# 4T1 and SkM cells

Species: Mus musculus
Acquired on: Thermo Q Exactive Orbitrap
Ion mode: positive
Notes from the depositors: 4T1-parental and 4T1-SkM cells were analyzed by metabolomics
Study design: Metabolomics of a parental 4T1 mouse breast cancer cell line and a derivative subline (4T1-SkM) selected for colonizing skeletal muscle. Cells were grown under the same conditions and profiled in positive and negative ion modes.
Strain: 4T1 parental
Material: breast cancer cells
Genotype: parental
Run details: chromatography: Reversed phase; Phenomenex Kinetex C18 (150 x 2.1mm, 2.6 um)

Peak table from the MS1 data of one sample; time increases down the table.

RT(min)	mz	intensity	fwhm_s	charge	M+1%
1.80	182.022	9.3e4	10	-	-
1.80	113.518	9.1e4	7	-	-
1.80	237.020	7.6e4	3	-	-
1.80	361.233	7.2e4	3	-	-
1.80	354.931	6.8e4	3	-	-
1.80	146.081	5.9e4	53	-	-
1.80	99.044	1.7e5	1	-	-
1.80	72.081	1.3e5	8	-	-
1.80	90.091	1.0e5	9	-	-
1.80	100.112	7.9e4	11	-	-
1.80	317.207	7.8e4	3	-	-
1.80	89.068	4.1e4	9	-	-
1.81	383.101	3.5e5	2	-	-
1.81	239.577	3.5e5	2	2	30
1.81	103.039	2.9e5	1	-	-
1.81	118.065	2.6e5	2	-	-
1.81	645.268	1.8e5	1	-	-
1.81	240.575	1.5e5	1	-	-
1.81	145.101	1.5e5	1	-	-
1.81	178.057	1.3e5	1	-	-
1.81	394.071	1.1e5	1	-	-
1.81	221.061	1.1e5	2	-	-
1.81	273.180	9.9e4	1	-	-
1.81	305.157	9.8e4	1	-	-
1.81	399.073	9.5e4	2	-	-
1.81	121.023	9.3e4	4	-	-
1.81	403.069	7.5e4	2	-	-
1.81	109.065	7.2e4	1	-	-
1.81	214.253	6.9e4	5	-	-
1.81	121.101	6.8e4	4	-	-
1.81	343.113	6.2e4	1	-	-
1.81	150.113	6.1e4	2	-	-
1.81	77.043	6.0e4	42	-	-
1.81	250.147	5.8e4	66	-	-
1.81	98.060	5.1e4	7	-	-
1.81	126.055	4.8e4	4	-	-
1.81	627.258	4.2e5	1	-	-
1.81	188.092	4.0e5	1	-	-
1.81	653.209	3.8e5	1	-	-
1.81	197.551	3.7e5	2	-	-
1.81	260.021	3.7e5	2	-	-
1.81	184.133	3.0e5	1	-	-
1.81	246.170	3.0e5	2	-	-
1.81	198.570	3.0e5	1	-	-
1.81	99.044	3.0e5	1	-	-
1.81	260.072	2.9e5	1	-	-
1.81	87.044	2.8e5	1	-	-
1.81	303.048	2.7e5	2	-	-
1.81	401.073	2.6e5	2	-	-
1.81	197.053	2.5e5	2	-	-
1.81	206.102	2.3e5	1	-	-
1.81	240.180	2.3e5	1	-	-
1.81	84.081	2.2e5	13	-	-
1.81	152.028	2.1e5	2	-	-
1.81	230.591	2.1e5	1	-	-
1.81	440.076	2.0e5	1	-	-
1.81	133.065	1.8e5	1	-	-
1.81	120.025	1.6e5	4	-	-
1.81	442.100	1.5e5	2	-	-
1.81	193.036	1.5e5	1	-	-
1.81	347.127	1.4e5	1	-	-
1.81	263.127	1.4e5	1	-	-
1.81	655.204	1.3e5	1	-	-
1.81	153.026	1.2e5	1	-	-
1.81	191.561	1.2e5	1	-	-
1.81	117.066	1.2e5	77	-	-
1.81	370.203	1.1e5	2	-	-
1.81	133.101	1.0e5	2	-	-
1.81	304.175	9.4e4	2	-	-
1.81	691.183	9.4e4	1	-	-
1.81	101.060	9.2e4	2	-	-
1.81	435.098	9.1e4	1	-	-
1.81	71.049	8.9e4	1	-	-
1.81	259.024	8.4e4	2	-	-
1.81	181.576	7.6e4	2	-	-
1.81	173.117	7.6e4	3	-	-
1.81	143.107	7.1e4	8	-	-
1.81	389.118	7.1e4	2	-	-
1.81	230.248	5.7e4	7	-	-
1.82	199.549	4.3e5	2	2	20
1.82	217.191	3.4e5	1	-	-
1.82	109.101	2.7e5	2	-	-
1.82	194.115	2.4e5	1	-	-
1.82	217.566	2.0e5	2	-	-
1.82	155.107	1.7e5	2	-	-
1.82	331.222	1.5e5	1	-	-
1.82	290.196	1.4e5	2	-	-
1.82	305.044	1.3e5	2	-	-
1.82	127.112	1.0e5	3	-	-
1.82	124.544	8.3e4	10	-	-
1.82	379.089	5.0e4	2	-	-
1.82	166.086	4.4e4	7	-	-
1.82	184.112	5.5e4	2	-	-
1.83	213.142	7.3e4	4	-	-
1.83	100.011	6.7e4	2	-	-
1.83	169.122	5.2e4	4	-	-
1.83	113.060	3.9e4	7	-	-
1.83	112.520	4.0e5	5	-	-
1.83	251.185	2.7e5	2	-	-
1.83	88.076	2.7e5	76	-	-
1.83	209.013	1.3e5	6	-	-
1.83	116.107	1.2e5	7	-	-
1.83	350.290	1.1e5	1	-	-
1.83	274.274	1.0e5	7	-	-
1.83	568.339	8.7e4	3	-	-
1.83	156.175	8.3e4	2	-	-
1.83	134.530	7.6e4	9	-	-
1.83	294.191	6.8e4	3	-	-
1.83	260.222	6.2e4	1	-	-
1.83	213.112	5.9e4	1	-	-
1.83	359.254	5.9e4	1	-	-
1.83	82.022	5.7e4	2	-	-
1.83	162.574	5.4e4	2	-	-
1.83	237.020	5.1e4	4	-	-
1.83	162.983	4.8e4	5	-	-
1.83	255.231	4.7e4	3	-	-
1.83	166.097	3.5e4	4	-	-
1.83	140.951	3.4e4	4	-	-
1.83	187.126	3.4e4	7	-	-
1.83	131.022	3.1e4	5	-	-
1.84	91.504	3.2e5	4	-	-
1.84	215.983	3.2e5	5	-	-
1.84	273.167	3.0e5	2	-	-
1.84	200.070	2.0e5	2	-	-
1.84	287.196	1.6e5	1	-	-
1.84	110.023	1.4e5	6	-	-
1.84	195.020	1.1e5	9	-	-
1.84	130.533	1.1e5	8	-	-
1.84	158.190	1.1e5	2	-	-
1.84	132.032	9.9e4	5	-	-
1.84	232.190	8.9e4	2	-	-
1.84	216.196	8.6e4	1	-	-
1.84	111.092	8.5e4	12	-	-
1.84	182.018	8.3e4	4	-	-
1.84	258.170	8.3e4	3	-	-
1.84	69.994	8.2e4	5	-	-
1.84	354.932	8.1e4	6	-	-
1.84	172.956	7.6e4	4	-	-
1.84	313.164	6.8e4	3	-	-
1.84	99.055	6.7e4	6	-	-
1.84	143.154	6.7e4	6	-	-
1.84	185.007	6.6e4	6	-	-
1.84	103.032	6.2e4	3	-	-
1.84	167.154	6.0e4	11	-	-
1.84	168.999	5.1e4	4	-	-
1.84	224.011	5.0e4	5	-	-
1.84	195.123	4.8e4	4	-	-
1.84	199.020	4.7e4	5	-	-
1.84	199.133	4.4e4	5	-	-
1.84	236.957	4.4e4	3	-	-
1.84	171.006	3.9e4	4	-	-
1.84	185.989	3.9e4	5	-	-
1.84	288.253	3.9e4	3	-	-
1.84	151.035	3.8e4	3	-	-
1.84	197.117	3.6e4	6	-	-
1.84	178.949	3.3e4	2	-	-
1.85	133.033	1.6e5	6	-	-
1.85	226.146	1.3e5	1	-	-
1.85	225.138	8.9e4	3	-	-
1.85	260.185	8.3e4	2	-	-
1.85	219.976	6.6e4	4	-	-
1.85	91.008	5.4e4	3	-	-
1.85	185.023	4.4e4	4	-	-
1.85	172.153	4.0e4	4	-	-
1.85	100.039	2.9e4	4	-	-
1.85	207.017	3.1e5	7	-	-
1.85	133.530	2.8e5	9	-	-
1.85	261.217	1.7e5	1	-	-
1.85	390.296	1.1e5	1	-	-
1.85	213.983	7.7e4	5	-	-
1.85	244.227	7.5e4	2	-	-
1.85	95.044	5.7e4	5	-	-
1.85	187.096	5.1e4	1	-	-
1.85	142.987	4.8e4	5	-	-
1.85	300.180	4.8e4	2	-	-
1.85	182.962	4.5e4	6	-	-
1.85	135.117	4.2e4	5	-	-
1.85	83.045	4.1e4	3	-	-
1.85	95.086	3.6e4	7	-	-
1.85	327.216	3.5e4	2	-	-
1.85	226.216	3.0e4	3	-	-
1.85	122.060	2.6e4	6	-	-
1.86	345.238	2.9e5	2	-	-
1.86	355.063	2.2e5	2	1	25
1.86	389.264	1.8e5	1	-	-
1.86	102.128	1.6e5	14	-	-
1.86	362.217	1.3e5	2	-	-
1.86	434.322	8.9e4	2	-	-
1.86	127.075	4.9e4	6	-	-
1.86	83.035	3.6e4	7	-	-
1.86	202.010	3.4e4	4	-	-
1.86	70.065	3.0e4	4	-	-
1.86	157.086	6.9e4	3	-	-
1.86	193.122	2.4e4	1	-	-
1.87	302.196	1.6e5	2	-	-
1.87	134.071	1.3e5	1	-	-
1.87	128.107	8.4e4	3	-	-
1.87	274.164	7.9e4	2	-	-
1.87	224.988	7.4e4	6	-	-
1.87	214.122	7.0e4	1	-	-
1.87	190.071	6.3e4	1	-	-
1.87	211.132	5.5e4	7	-	-
1.87	345.227	5.2e4	2	-	-
1.87	325.937	4.9e4	5	-	-
1.87	271.201	4.6e4	2	-	-
1.87	214.012	3.9e4	4	-	-
1.87	406.352	3.9e4	3	-	-
1.87	255.158	3.8e4	3	-	-
1.87	165.091	3.6e4	3	-	-
1.87	288.216	3.6e4	8	-	-
1.87	119.090	3.5e4	2	-	-
1.87	151.096	3.5e4	7	-	-
1.87	117.138	3.3e4	7	-	-
1.87	304.211	2.7e4	3	-	-
1.87	125.060	2.5e4	3	-	-
1.87	212.986	2.5e4	7	-	-
1.87	184.013	2.3e4	2	-	-
1.87	494.324	3.0e5	3	1	25
1.87	301.212	1.7e5	2	-	-
1.87	468.308	1.1e5	2	-	-
1.87	186.149	1.0e5	2	-	-
1.87	229.142	7.5e4	3	-	-
1.87	284.910	7.3e4	6	-	-
1.87	266.938	7.0e4	5	-	-
1.87	252.217	5.9e4	3	-	-
1.87	328.321	5.5e4	5	-	-
1.87	316.212	4.9e4	5	-	-
1.87	288.180	4.5e4	6	-	-
1.87	130.035	3.9e4	5	-	-
1.87	134.032	3.6e4	5	-	-
1.87	221.994	3.6e4	5	-	-
1.87	119.026	3.4e4	2	-	-
1.87	392.300	3.3e4	8	-	-
1.87	286.906	3.3e4	4	-	-
1.87	92.006	3.3e4	2	-	-
1.87	73.065	2.9e4	7	-	-
1.87	100.051	2.9e4	2	-	-
1.88	274.201	9.0e4	3	-	-
1.88	286.201	6.6e4	4	-	-
1.88	143.070	2.8e4	3	-	-
1.88	331.209	1.2e5	1	-	-
1.88	309.227	9.6e4	2	-	-
1.88	354.285	7.8e4	3	-	-
1.88	208.191	7.2e4	2	-	-
1.88	209.154	5.4e4	3	-	-
1.88	272.258	5.3e4	6	-	-
1.88	397.324	4.8e4	4	-	-
1.88	195.138	4.6e4	4	-	-
1.88	223.169	3.9e4	3	-	-
1.88	262.165	3.7e4	1	-	-
1.88	157.122	2.6e4	2	-	-
1.89	362.326	2.7e5	3	1	26
1.89	359.253	2.7e5	2	-	-
1.89	95.060	1.6e5	13	-	-
1.89	252.157	1.4e5	1	-	-
1.89	404.311	1.2e5	1	-	-
1.89	290.196	1.1e5	3	-	-
1.89	146.980	7.2e4	13	-	-
1.89	80.948	6.2e4	13	-	-
1.89	164.136	5.5e4	6	-	-
1.89	143.034	3.9e4	3	-	-
1.89	302.232	3.9e4	7	-	-
1.89	203.933	3.3e4	11	-	-
1.89	388.269	3.3e4	5	-	-
1.89	125.082	2.8e4	2	-	-
1.89	349.258	2.8e4	2	-	-
1.89	85.048	2.7e4	2	-	-
1.89	83.114	2.2e4	3	-	-
1.90	403.280	3.0e5	1	-	-
1.90	81.045	2.6e5	12	-	-
1.90	102.066	2.6e5	12	-	-
1.90	448.338	2.1e5	1	-	-
1.90	155.107	1.6e5	2	-	-
1.90	144.982	1.4e5	18	-	-
1.90	522.355	1.4e5	5	-	-
1.90	496.339	1.4e5	8	-	-
1.90	85.067	1.2e5	9	-	-
1.90	341.159	6.2e4	2	-	-
1.90	386.217	5.4e4	2	-	-
1.90	115.073	5.3e4	5	-	-
1.90	83.123	5.0e4	5	-	-
1.90	106.086	4.6e4	2	-	-
1.90	207.159	4.6e4	3	-	-
1.90	406.279	4.4e4	4	-	-
1.90	390.285	4.3e4	3	-	-
1.90	123.117	3.7e4	9	-	-
1.90	376.233	3.6e4	5	-	-
1.90	83.039	3.4e4	6	-	-
1.90	524.370	3.4e4	5	-	-
1.90	300.633	3.0e4	1	-	-
1.90	154.142	2.9e4	6	-	-
1.90	311.221	2.5e4	7	-	-
1.90	314.196	2.5e4	3	-	-
1.90	225.148	2.5e4	6	-	-
1.90	404.263	2.4e4	3	-	-
1.90	107.060	2.4e4	3	-	-
1.90	110.518	2.2e4	2	-	-
1.90	242.175	5.9e4	2	-	-
1.90	186.222	5.8e4	2	-	-
1.90	211.169	5.8e4	3	-	-
1.90	240.232	5.5e4	6	-	-
1.90	373.269	5.5e4	1	-	-
1.90	162.907	5.0e4	12	-	-
1.90	143.081	3.9e4	5	-	-
1.90	191.107	3.8e4	1	-	-
1.90	153.127	3.6e4	2	-	-
1.91	149.060	2.2e5	1	-	-
1.91	233.078	2.0e5	1	-	-
1.91	211.096	1.0e5	1	-	-
1.91	286.310	3.6e4	6	-	-
1.91	318.300	2.1e5	3	1	18
1.91	228.136	1.1e5	1	-	-
1.91	130.123	7.8e4	2	-	-
1.91	272.185	6.3e4	6	-	-
1.91	330.336	5.2e4	7	-	-
1.91	330.227	5.0e4	8	-	-
1.91	391.248	4.8e4	2	-	-
1.91	523.358	3.5e4	4	-	-
1.91	133.105	2.8e4	6	-	-
1.91	173.117	2.6e4	3	-	-
1.91	358.295	2.4e4	2	-	-
1.91	111.080	2.0e4	8	-	-
1.91	378.248	2.0e4	3	-	-
1.91	103.095	1.8e4	4	-	-
1.92	276.217	3.6e5	2	-	-
1.92	216.196	1.9e5	1	-	-
1.92	298.199	5.6e4	1	-	-
1.92	171.138	2.6e4	3	-	-
1.92	179.107	2.4e4	5	-	-
1.92	165.127	1.9e4	2	-	-
1.92	200.164	4.3e5	2	1	13
1.92	245.222	1.5e5	2	-	-
1.92	415.232	6.4e4	1	-	-
1.92	222.146	6.2e4	1	-	-
1.92	320.243	6.2e4	2	-	-
1.92	318.227	5.1e4	4	-	-
1.92	346.222	4.8e4	2	-	-
1.93	346.331	3.1e5	4	1	22
1.93	337.237	1.9e5	1	1	20
1.93	152.016	1.5e5	1	-	-
1.93	179.064	7.1e4	2	-	-
1.93	450.269	6.6e4	1	-	-
1.93	300.289	5.7e4	3	-	-
1.93	542.353	4.9e4	1	-	-
1.93	254.247	4.8e4	5	-	-
1.93	357.245	3.9e4	3	-	-
1.93	155.143	3.7e4	9	-	-
1.93	327.180	3.7e4	2	-	-
1.93	83.084	3.6e4	7	-	-
1.93	362.217	3.6e4	3	-	-
1.93	372.274	3.1e4	4	-	-
1.93	498.326	3.0e4	1	-	-
1.93	133.063	2.8e4	6	-	-
1.93	362.253	2.6e4	1	-	-
1.93	420.313	2.6e4	3	-	-
1.93	239.127	2.3e4	4	-	-
1.93	348.238	2.2e4	2	-	-
1.93	83.022	1.9e4	4	-	-
1.93	205.017	1.8e4	5	-	-
1.93	266.172	4.2e5	1	-	-
1.93	350.290	3.4e5	2	1	16
1.93	198.185	1.5e5	1	-	-
1.93	390.248	9.7e4	2	-	-
1.93	180.175	7.8e4	1	-	-
1.93	394.316	7.1e4	1	-	-
1.93	245.174	5.7e4	1	-	-
1.93	213.112	5.5e4	1	-	-
1.93	502.292	3.2e4	3	-	-
1.93	83.040	2.6e4	7	-	-
1.93	327.271	2.3e4	6	-	-
1.94	258.279	2.6e5	3	1	18
1.94	374.290	4.3e4	8	-	-
1.94	253.143	1.9e4	2	-	-
1.95	335.221	2.6e5	2	-	-
1.95	90.507	1.7e5	2	-	-
1.95	302.196	1.5e5	1	-	-
1.95	317.211	1.2e5	2	-	-
1.95	390.357	9.2e4	3	-	-
1.95	299.200	4.1e4	1	-	-
1.95	411.303	2.7e4	6	-	-
1.95	375.214	2.7e4	2	-	-
1.95	237.148	2.7e4	2	-	-
1.95	332.279	2.5e4	3	-	-
1.95	744.589	2.4e4	7	-	-
1.95	100.039	2.3e4	4	-	-
1.95	328.247	2.3e4	1	-	-
1.95	282.279	2.2e4	5	-	-
1.95	366.306	1.7e4	5	-	-
1.95	314.232	1.5e4	2	-	-
1.95	371.262	1.2e4	2	-	-
1.95	186.131	4.3e5	10	1	10
1.95	734.569	3.5e5	9	1	45
1.95	786.601	2.3e5	9	1	49
1.95	520.339	1.7e5	2	1	26
1.95	528.363	8.9e4	1	-	-
1.95	731.606	8.5e4	7	1	49
1.95	431.206	8.0e4	3	1	35
1.95	288.253	5.2e4	2	-	-
1.95	343.266	4.5e4	10	-	-
1.95	407.345	4.5e4	5	2	52
